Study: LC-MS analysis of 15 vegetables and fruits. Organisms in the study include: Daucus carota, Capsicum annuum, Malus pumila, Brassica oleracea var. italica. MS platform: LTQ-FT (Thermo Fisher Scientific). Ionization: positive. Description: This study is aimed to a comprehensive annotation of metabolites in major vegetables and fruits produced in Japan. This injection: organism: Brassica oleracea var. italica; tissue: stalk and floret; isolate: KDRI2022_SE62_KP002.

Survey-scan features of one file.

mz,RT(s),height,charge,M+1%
213.123,883,2.6e4,-,-
492.174,887,1.1e5,-,-
614.739,887,6.7e4,-,-
241.154,890,4.1e4,-,-
342.165,890,1.3e4,-,-
286.077,893,4.8e4,-,-
251.069,893,3.8e4,-,-
260.160,896,8.4e4,-,-
685.157,896,5.8e4,-,-
342.085,900,3.4e4,-,-
254.105,900,2.5e4,-,-
664.228,904,9.9e4,-,-
360.150,904,6.8e4,-,-
619.041,904,3.8e4,-,-
589.070,904,2.1e4,-,-
491.024,904,1.6e4,-,-
615.034,908,7.4e4,-,-
454.130,908,3.2e4,-,-
683.048,913,5.6e4,-,-
666.243,913,5.5e4,-,-
437.971,918,1.3e5,-,-
675.749,918,6.1e4,-,-
747.086,918,4.5e4,-,-
429.023,918,3.6e4,-,-
653.089,918,2.5e4,-,-
404.034,918,2.5e4,-,-
298.076,918,2.2e4,-,-
428.036,918,1.8e4,-,-
215.016,918,1.7e4,-,-
245.076,923,1.2e5,-,-
423.016,923,9.9e4,-,-
282.082,923,5.7e4,-,-
234.060,923,4.8e4,-,-
265.121,923,3.8e4,-,-
807.065,923,2.6e4,-,-
437.102,923,2.6e4,-,-
162.076,923,1.8e4,-,-
736.499,923,1.8e4,-,-
402.087,927,4.3e4,-,-
599.055,927,4.2e4,-,-
621.050,927,4.0e4,-,-
385.060,927,2.9e4,-,-
407.046,927,2.2e4,-,-
308.021,927,2.1e4,-,-
704.220,927,1.4e4,-,-
629.013,930,1.6e4,-,-
308.099,930,1.3e4,-,-
673.091,934,1.2e4,-,-
287.980,938,1.5e4,-,-
427.016,938,1.3e4,-,-
252.053,938,9.2e3,-,-
175.023,938,8.7e3,-,-
649.218,942,4.2e4,1,26
751.773,942,1.8e4,-,-
246.080,945,1.1e4,-,-
279.154,957,2.4e4,-,-
351.013,961,1.8e4,-,-
959.672,969,1.6e4,-,-
687.176,969,1.5e4,-,-
685.163,969,1.4e4,-,-
198.185,969,8.6e3,-,-
675.749,975,3.7e4,-,-
328.159,975,1.0e4,-,-
839.166,984,1.4e4,-,-
530.172,984,1.2e4,-,-
342.139,984,1.0e4,-,-
613.741,988,2.3e4,-,-
846.070,988,1.1e4,-,-
293.008,992,1.3e4,-,-
298.149,992,1.3e4,-,-
508.362,996,2.3e4,-,-
764.282,996,1.8e4,-,-
379.966,999,1.8e4,-,-
321.960,999,1.1e4,-,-
322.970,999,1.0e4,-,-
685.153,999,9.7e3,-,-
204.087,999,8.6e3,-,-
460.201,1002,2.5e4,-,-
962.245,1002,1.8e4,-,-
562.952,1002,1.5e4,-,-
967.427,1002,1.5e4,-,-
366.283,1002,1.0e4,-,-
766.293,1005,1.9e4,-,-
404.299,1005,1.7e4,-,-
293.134,1005,1.3e4,-,-
555.133,1008,3.2e4,-,-
118.086,1008,1.3e4,-,-
355.116,1013,2.9e4,-,-
843.095,1013,2.9e4,-,-
615.793,1013,1.6e4,-,-
247.129,1013,1.5e4,-,-
964.824,1016,1.9e4,-,-
670.704,1018,1.4e4,-,-
507.130,1024,2.1e4,-,-
238.037,1030,1.2e4,-,-
704.224,1034,8.7e3,-,-
440.050,1036,8.2e3,-,-
310.095,1042,2.1e4,-,-
476.010,1042,2.0e4,-,-
748.640,1042,2.0e4,-,-
